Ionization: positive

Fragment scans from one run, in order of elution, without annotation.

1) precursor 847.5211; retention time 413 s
s, >50% at m/z 847.5184.
w, <10% at m/z 89.0570	133.0791	148.1278	151.0689	159.1160	177.1208	184.0683	199.0895	303.1888	324.2387	325.2945	395.3878	435.2043	509.3192	519.2549	531.0004	550.3199	563.1843	623.4805	716.3524	798.4387	799.1938	808.9792	830.5599	843.5656	844.2778	845.4282.

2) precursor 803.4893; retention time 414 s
s, >50% at m/z 803.4928.
w, <10% at m/z 183.0996	184.0560	212.0298	259.0918	271.1497	279.2444	288.1411	313.0927	375.2011	389.3073	397.2228	523.3412	553.2161	569.2839	584.4182	595.2760	619.4233	619.5300	644.0067	645.8927	649.9874	727.4650	739.9788	741.3428	782.5174	799.5685	801.5169.

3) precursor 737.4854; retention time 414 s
s, >50% at m/z 737.4844.
w, <10% at m/z 133.0825	135.0804	161.0252	166.0904	177.1145	187.0159	211.1202	236.8682	243.1898	283.2033	323.2268	350.2489	412.0846	413.2245	426.2477	435.2831	481.1409	529.3284	550.8435	567.4761	571.3762	615.4174	616.4316	679.2469	710.2778	733.9678	734.5442.

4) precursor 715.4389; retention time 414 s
s, >50% at m/z 715.4399.
w, <10% at m/z 89.0596	165.0530	166.0992	171.0620	173.1098	182.0871	186.0041	188.9226	198.9948	200.1036	210.9503	215.0876	303.1635	343.3008	357.2057	371.1497	411.2517	416.3216	465.2254	485.0975	504.3079	504.3899	554.3519	554.4349	566.4193	608.4574	713.4480.

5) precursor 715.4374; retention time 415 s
s, >50% at m/z 715.4383.
w, <10% at m/z 95.0850	133.0838	147.0660	159.0779	207.0806	228.1216	251.2376	270.3165	276.2898	306.9714	309.1826	361.2410	385.2085	403.0770	417.0029	417.2148	469.3451	485.6600	497.2675	544.3874	581.2433	588.9510	657.3228	659.3782	679.4431	697.4860	712.2773.

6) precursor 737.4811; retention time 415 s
s, >50% at m/z 737.4821.
w, <10% at m/z 133.0679	133.0818	171.1465	176.1093	205.1199	264.1752	285.0986	299.1491	317.1146	333.2097	351.2600	364.2532	407.0908	448.2974	502.0728	509.3251	514.1506	533.2852	585.0108	597.7693	613.2336	679.1118	692.3511	693.3435	733.5690	734.4597	735.4778.

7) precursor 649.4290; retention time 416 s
s, >50% at m/z 649.4270.
w, <10% at m/z 125.0546	131.0931	135.0821	151.0775	175.1122	184.0750	186.0885	218.0937	218.1344	233.2245	340.1571	350.2489	351.2690	362.0307	367.2626	369.2747	397.2639	415.3108	426.3857	445.2446	458.2248	471.3079	489.2941	581.7639	642.2985	647.4245	647.8911.

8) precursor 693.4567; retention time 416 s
s, >50% at m/z 693.4514.
w, <10% at m/z 105.0696	133.0676	144.0596	163.0263	181.1072	184.0515	184.0760	199.0827	335.2360	349.2532	359.2229	381.2594	437.0800	451.1113	459.2505	471.1421	472.3178	474.2971	523.3857	545.0947	567.2736	595.2968	603.1910	629.3278	632.4411	661.2382	691.4805.

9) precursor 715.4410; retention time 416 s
s, >50% at m/z 715.4399.
w, <10% at m/z 75.0052	89.0603	141.0505	159.0181	199.0894	209.1361	212.9671	243.1156	323.0507	328.0237	330.2320	385.3127	447.2442	480.2304	527.3890	561.3374	566.8264	607.0199	645.2149	667.2662	672.0428	694.4753	698.4720	701.3965.

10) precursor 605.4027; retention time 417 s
s, >50% at m/z 605.3994.
w, <10% at m/z 127.0383	133.0867	159.0807	169.1248	177.1071	195.1153	208.9681	226.1325	256.2072	278.2650	278.9580	313.2018	333.2802	367.1884	379.2184	393.2442	431.3937	487.5291	517.3738	519.3140	547.2269	563.9689	566.2711	568.2894	583.2808	602.4620	603.3781.

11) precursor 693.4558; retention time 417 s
s, >50% at m/z 693.4600.
m, 10-50% at m/z 184.0747.
w, <10% at m/z 147.0216	147.1266	175.1104	185.0742	228.9766	276.9184	289.0382	301.2499	310.1815	387.2684	393.0005	395.3611	419.2572	448.1268	457.3418	460.0769	475.9240	518.3501	581.0174	613.4211	614.4972	618.8183	630.3553	673.4240	689.3522	691.4375.

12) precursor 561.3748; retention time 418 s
s, >50% at m/z 561.3759.
w, <10% at m/z 89.0557	135.0579	194.1101	204.1699	231.1748	234.0882	289.1680	348.2317	349.2425	397.2215	451.2961	505.2747	506.3384	518.2652	523.3921	541.3286	541.3911	547.3807	558.3541.

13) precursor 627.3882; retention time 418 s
s, >50% at m/z 627.3858.
w, <10% at m/z 123.1191	133.0620	133.0827	156.0745	163.1141	188.0919	189.0748	243.9280	251.1724	254.9282	256.0577	290.9936	322.9639	335.9576	374.9611	479.3066	485.3214	526.0400	528.0253	541.2679	567.0041	606.7025	609.4312	618.2572	624.0468	624.4269	625.4233.

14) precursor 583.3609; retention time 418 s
s, >50% at m/z 583.3615.
w, <10% at m/z 107.0522	127.0337	135.0800	165.0638	171.0675	217.1005	230.9473	235.0973	263.1826	272.1726	283.1357	345.2742	348.2991	371.2231	380.2111	389.2514	391.3251	440.3690	461.3136	488.0478	522.3022	530.2837	539.3703	561.0379	563.3391	565.3954	581.3439.

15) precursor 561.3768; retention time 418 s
s, >50% at m/z 561.3755.
w, <10% at m/z 95.0483	133.0600	133.0836	175.1140	177.0184	197.1065	221.1377	237.1112	248.0511	252.9956	275.0463	279.2247	305.2461	321.1706	333.9468	388.6624	463.2037	481.2703	481.3632	495.6927	517.1167	517.3459	523.3469	524.3456	527.2971	540.0872	556.8535.

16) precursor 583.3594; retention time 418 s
s, >50% at m/z 583.3600.
w, <10% at m/z 85.0659	107.0490	133.0887	185.0080	232.0848	306.1307	327.1983	371.2244	371.2789	386.7497	406.1088	407.0042	426.2616	433.3426	468.2861	498.3659	499.3614	523.2930	529.5455	536.9551	540.3437	559.3376	566.4089	576.7982	581.0814	581.2839.

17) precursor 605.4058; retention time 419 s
s, >50% at m/z 605.4025.
w, <10% at m/z 133.0820	156.9822	161.0266	191.0708	193.0902	196.9416	212.1128	224.0076	231.0933	235.2033	265.0113	283.2460	308.6946	367.2400	388.0888	397.2518	411.2956	453.2369	462.2678	471.0775	510.7956	511.2648	538.8676	553.0788	567.2670	603.3371	603.3917.

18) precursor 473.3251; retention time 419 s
s, >50% at m/z 473.3233.
w, <10% at m/z 89.0592	131.0836	133.0819	133.1227	135.0869	149.1261	175.1497	198.1403	245.1531	252.0415	307.1062	324.2342	325.2350	353.2839	367.2659	382.0657	397.2985	416.2750	425.3065	425.3365	437.3028	452.3746	453.3615	455.2849	457.3837	471.3051	471.3451.

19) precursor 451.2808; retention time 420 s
s, >50% at m/z 449.3007	451.2814.
w, <10% at m/z 110.0984	111.1183	123.1202	130.0782	131.0854	145.0556	145.0993	147.0822	173.0960	177.0899	184.0389	205.1205	255.2083	259.1989	266.9823	269.2256	276.1906	371.3134	390.3114	398.2352	407.1994	411.2816	417.3484	421.1569	431.2993	433.3230.

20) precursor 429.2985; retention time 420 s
s, >50% at m/z 429.2986.
m, 10-50% at m/z 427.3191.
w, <10% at m/z 131.0890	133.0999	134.0892	140.9630	173.0996	173.1263	175.1465	185.0931	196.1068	201.1640	225.1599	226.1684	241.1928	243.2182	259.2008	273.2239	323.2422	327.1805	332.2568	349.2495	353.2461	358.9844	365.3009	381.3158	399.3806	409.2924.

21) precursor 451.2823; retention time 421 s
s, >50% at m/z 451.2812.
m, 10-50% at m/z 449.3019.
w, <10% at m/z 131.0868	133.0863	147.1204	179.1105	191.1076	193.1193	217.1286	219.1381	223.1724	225.1103	271.2028	279.1693	303.0315	319.2635	327.2458	346.2873	348.2285	376.7093	377.1109	382.2724	390.2815	395.1260	395.3272	413.3115	417.3326	434.3549.

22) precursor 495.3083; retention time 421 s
s, >50% at m/z 495.3095.
m, 10-50% at m/z 493.3379.
w, <10% at m/z 131.0488	147.0789	170.0605	175.0961	177.1189	207.0094	248.1614	309.1561	354.2943	369.0022	392.2481	420.1328	431.2839	457.3651	460.4020	461.3280	463.2850	464.5443	471.2269	477.3291	493.2141.

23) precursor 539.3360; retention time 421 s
s, >50% at m/z 539.3369.
w, <10% at m/z 127.0755	167.1066	227.1438	235.0157	238.9318	249.1885	259.1003	261.0596	299.2566	335.0103	368.2101	446.9648	449.2875	479.4039	482.3088	489.2148	493.0897	495.3301	498.2881	501.3066	536.4319	537.3161.

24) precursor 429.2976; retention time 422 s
s, >50% at m/z 429.3007.
m, 10-50% at m/z 427.3192.
w, <10% at m/z 89.0634	93.0536	106.0765	109.0768	133.0857	133.0981	153.0837	157.1043	161.0970	189.0114	191.1043	206.1983	217.0998	252.1259	273.2257	274.2253	293.2839	323.2448	327.2862	365.2188	381.3273	382.3203	385.1803	387.2800	393.3219	411.3692.

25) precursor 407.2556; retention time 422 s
s, >50% at m/z 407.2574.
m, 10-50% at m/z 133.0601.
w, <10% at m/z 109.1022	124.0111	131.0519	135.0829	136.0616	137.0837	155.0091	171.0201	184.0797	191.1046	251.1763	253.1950	302.1500	327.2749	349.2091	377.7634	391.3438	404.8968.

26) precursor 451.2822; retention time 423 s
s, >50% at m/z 451.2817.
m, 10-50% at m/z 449.3044.
w, <10% at m/z 89.0493	109.1056	184.0717	189.1614	206.0918	215.1405	239.0979	242.1965	249.2221	255.0155	259.1686	267.0455	281.1670	311.0807	361.2278	380.2748	389.2188	404.3186	411.1064	421.4587	423.3073	432.8149	433.3348	437.3548	449.3703.

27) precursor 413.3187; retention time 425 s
s, >50% at m/z 95.0850	137.0421	201.0478	257.1911	273.2466	310.3422	353.1376	371.0270	393.3129	393.3588	411.1086	411.4789.
m, 10-50% at m/z 201.1667	255.2219	327.1745	357.0957.

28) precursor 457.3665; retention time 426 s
s, >50% at m/z 455.3513	457.3630.
m, 10-50% at m/z 189.1667	421.3465	422.3463	439.3586	440.3675.
w, <10% at m/z 97.1025	101.0668	125.0987	133.1075	142.0770	145.1103	166.9184	176.1538	187.0665	189.1309	215.1765	261.1369	261.1594	265.1944	301.2520	365.1742	377.0971	406.2745	413.3106	455.2837	455.4187.

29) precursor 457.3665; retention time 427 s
s, >50% at m/z 455.3566.
m, 10-50% at m/z 421.3391	422.3564	437.3374	439.3636	440.3535.
w, <10% at m/z 111.1216	119.0940	123.1059	133.0981	136.1203	137.1312	149.0972	162.1280	172.1220	187.1113	191.1343	200.1196	203.1931	225.1634	237.1656	245.1890	250.2243	251.1214	286.9072	318.2423	341.3134	438.3386.

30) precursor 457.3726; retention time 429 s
s, >50% at m/z 149.0964	175.1526	413.3896	421.3476	437.3380	439.3607	455.3510.
m, 10-50% at m/z 106.0716	135.1075	161.1395	162.1434	194.1261	215.1786	221.2030	237.2436	287.2836	305.2188	314.6711	368.3042	383.2839	402.3899	411.1909	415.3050	425.7990	438.2445	438.3358	439.3177	455.3196.

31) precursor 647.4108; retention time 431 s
s, >50% at m/z 647.4160.
m, 10-50% at m/z 196.1012	217.1662	303.1340	601.7633	644.0318	645.4281.
w, <10% at m/z 76.0372	85.1052	89.0610	132.9822	166.0871	168.0922	184.0696	189.0968	275.1139	277.0900	291.1673	351.3084	403.0938	437.2276	456.3528	499.2962	577.3497	585.1674	585.4108	614.4272	629.2126.

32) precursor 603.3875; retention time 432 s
s, >50% at m/z 603.3881.
w, <10% at m/z 150.1334	193.1424	195.0402	203.1442	265.1440	348.1395	353.1945	366.7693	387.1718	427.3698	439.2476	442.2761	449.2421	464.0445	489.2530	513.3756	525.0244	543.2604	549.3789	568.1495	569.3192	577.2111	585.1378	600.3954	601.0278	601.3746	601.4240.

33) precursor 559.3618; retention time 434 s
s, >50% at m/z 559.3585.
m, 10-50% at m/z 394.2583	557.3959.
w, <10% at m/z 97.0636	177.1119	178.0022	178.1101	267.2000	282.2309	296.9675	397.0424	399.1266	448.1407	459.0295	464.3303	472.9415	477.1239	486.0137	492.7777	498.2202	515.4302	516.3524	518.1628	522.3002	523.2835	533.2848	541.3311	557.3336.

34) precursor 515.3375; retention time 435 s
s, >50% at m/z 515.3325.
m, 10-50% at m/z 279.1147	457.3239.
w, <10% at m/z 147.1109	195.0191	214.0972	218.1059	223.0956	264.1577	291.1565	315.0685	329.0775	340.2764	475.2930	479.2708	512.3842	513.3161	513.3453	513.3787.

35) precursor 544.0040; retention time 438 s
s, >50% at m/z 544.0051.
m, 10-50% at m/z 155.1008	177.1167	221.1155	298.9951	324.1791	388.2881	510.5710.
w, <10% at m/z 124.0812	156.1125	208.1139	222.1372	279.2454	281.3007	312.2553	317.2455	334.2248	401.2622	406.1394	429.3083	477.2976	481.2455	487.2874	499.3906	511.3468	519.1196	541.2242	541.3384.

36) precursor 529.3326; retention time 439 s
s, >50% at m/z 529.3326.
m, 10-50% at m/z 526.2870	527.3406.
w, <10% at m/z 121.9727	138.0995	177.1107	200.9633	207.0331	222.1167	232.1336	314.3113	341.2370	343.2308	344.9568	349.1610	361.1901	362.2196	363.2371	455.2537	472.3099	479.2401	485.3438	487.4066	493.3074	496.3015	521.0156	526.3504	527.3000.

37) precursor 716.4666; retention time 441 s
s, >50% at m/z 716.4600.
m, 10-50% at m/z 713.9649	714.4799.
w, <10% at m/z 80.0517	133.0851	177.1122	200.1309	253.0633	299.0294	363.2066	366.7681	387.2079	397.2270	397.2638	439.2869	460.2775	497.7381	501.5692	525.2894	571.8385	660.4575	686.1574	696.4447	697.8680	705.4586	705.9681	712.7638	713.2905.

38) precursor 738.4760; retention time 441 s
s, >50% at m/z 738.4767.
m, 10-50% at m/z 133.0895	736.0142	736.5225.
w, <10% at m/z 89.0608	131.0654	179.1222	189.0887	189.1142	227.1416	243.0267	363.0218	403.1229	423.2353	460.3534	461.3021	467.2423	487.3224	508.4375	556.5214	577.7898	647.3925	673.5361	700.2142	702.9186	704.4412	735.4943	735.5469.

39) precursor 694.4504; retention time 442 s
s, >50% at m/z 694.4462.
w, <10% at m/z 124.9941	133.0890	166.0896	184.0713	265.1611	266.9609	269.1382	283.2631	287.1754	313.3110	315.9587	342.1937	397.7438	420.8592	438.1871	461.0656	483.3021	505.1456	506.3185	562.0119	639.1873	645.5035	677.4159	680.0023	691.3509	691.9628	692.5320.

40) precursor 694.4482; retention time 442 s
s, >50% at m/z 694.4479.
m, 10-50% at m/z 184.0754	691.9651	692.4677.
w, <10% at m/z 85.1034	89.0573	161.1151	199.1228	221.1329	248.9931	252.0217	283.1114	287.1487	337.1193	344.2574	350.1861	353.0775	429.0602	439.3270	453.1770	493.2211	521.3310	582.8592	640.3483	683.4272	691.4941	691.9053	692.0602.

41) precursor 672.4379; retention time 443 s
s, >50% at m/z 672.4340.
m, 10-50% at m/z 133.0826	669.9518.
w, <10% at m/z 89.0602	98.1065	102.0540	155.1123	166.0883	175.1030	177.1075	198.8366	213.0575	226.1430	240.9882	265.1696	287.1737	365.2873	410.3096	439.3528	443.2711	447.3479	488.9479	489.3540	521.3923	550.3430	588.3063	670.4487	670.5276.

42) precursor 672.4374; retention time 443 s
s, >50% at m/z 672.4367.
w, <10% at m/z 89.0615	117.0891	124.0748	133.0854	144.0756	175.0909	177.1047	194.0963	221.1311	227.0940	232.1281	233.1623	261.0207	320.2541	374.9600	554.4288	613.3933	650.4176	653.4648	661.4446	661.9376	662.4470	669.2803	669.4271	669.9586	669.9937	670.4557.

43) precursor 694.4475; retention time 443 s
s, >50% at m/z 694.4464.
m, 10-50% at m/z 683.4540.
w, <10% at m/z 89.0616	106.0860	124.0780	133.0886	177.1202	184.0746	207.1353	210.1274	253.0400	254.1445	271.1573	296.1769	314.3214	425.3319	433.1917	435.2866	481.2847	490.3286	499.0225	515.2674	515.3617	538.5284	668.3334	691.4369	691.9825	692.4800.

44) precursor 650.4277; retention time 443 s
s, >50% at m/z 650.4222.
w, <10% at m/z 85.1006	115.0836	133.0853	177.1122	182.1088	184.0720	191.0712	265.1577	265.1814	276.1588	283.2655	305.1362	312.9992	333.0764	333.1919	373.3177	465.3489	499.3270	535.2011	551.2824	551.4754	571.7770	613.4266	639.4170	647.4319	647.9395	648.4781.

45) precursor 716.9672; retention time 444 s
s, >50% at m/z 716.9601.
m, 10-50% at m/z 110.0644	177.1093	340.0262	517.3044	713.9625.
w, <10% at m/z 83.0852	132.9805	175.1508	191.0939	197.0426	206.2085	239.2524	266.1642	320.1747	404.2448	411.3589	423.2762	455.3494	507.2436	537.4985	560.3443	603.3760	649.2056	700.8299	703.4318	713.4104	714.4639.

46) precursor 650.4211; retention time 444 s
s, >50% at m/z 650.4215.
w, <10% at m/z 89.0625	125.0916	127.1478	132.0755	133.0899	155.1014	171.0606	177.1112	185.1582	225.2647	239.0157	276.1552	294.2050	355.3094	375.2092	375.7335	410.7561	495.3451	506.2909	584.1224	615.3235	633.4517	639.4877	647.4111	647.4831	647.9385	648.4431.

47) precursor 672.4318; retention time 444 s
s, >50% at m/z 672.4334.
m, 10-50% at m/z 669.9579.
w, <10% at m/z 89.0586	97.0591	161.0954	184.0767	253.0867	346.1981	347.0313	371.2263	401.2292	427.3222	439.3207	467.3321	468.8316	485.3617	503.9836	555.2212	556.2621	571.3643	611.2294	615.4243	636.8960	661.4212	668.8744	669.3946	670.4218	670.4796.

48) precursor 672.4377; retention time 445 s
s, >50% at m/z 672.4396.
w, <10% at m/z 111.0742	144.0795	177.1157	191.0090	193.1314	240.1007	243.1075	245.1532	266.1012	331.2159	334.8900	377.2167	409.2677	438.3482	462.9115	492.2651	561.0741	574.4936	651.9161	652.4274	653.3980	657.1157	661.1719	661.9528	669.9272	669.9631	670.4525.

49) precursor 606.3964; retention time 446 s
s, >50% at m/z 606.3937.
w, <10% at m/z 89.0623	119.0047	131.0894	165.1681	177.1114	184.0771	188.1073	199.1279	207.0264	249.0412	288.1208	300.2287	333.1870	334.1966	366.9951	368.3087	369.2711	377.2073	424.3100	449.2088	507.8665	518.9390	568.9832	595.4073	596.7254	603.3918	603.9135.

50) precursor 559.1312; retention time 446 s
s, >50% at m/z 559.1255.
w, <10% at m/z 111.1112	135.0787	177.1160	191.0847	203.0753	225.0473	231.0007	237.1045	240.9994	283.0352	301.2026	313.1830	318.7401	323.1018	344.1759	357.0802	360.2470	374.0928	427.2338	430.1850	477.3271	485.3707	488.2037	501.1575	508.0145	535.2792	556.8425.

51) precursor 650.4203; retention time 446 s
s, >50% at m/z 650.4179.
m, 10-50% at m/z 177.1103	184.0741	221.1357	647.9379.
w, <10% at m/z 167.0638	183.1134	185.1684	188.1044	200.1328	243.1235	243.1462	251.1764	268.1009	307.1979	309.1706	378.1604	411.3208	413.1078	447.9545	455.3571	464.0766	481.8358	639.9212	643.5225	647.3832	648.4011	648.4786.
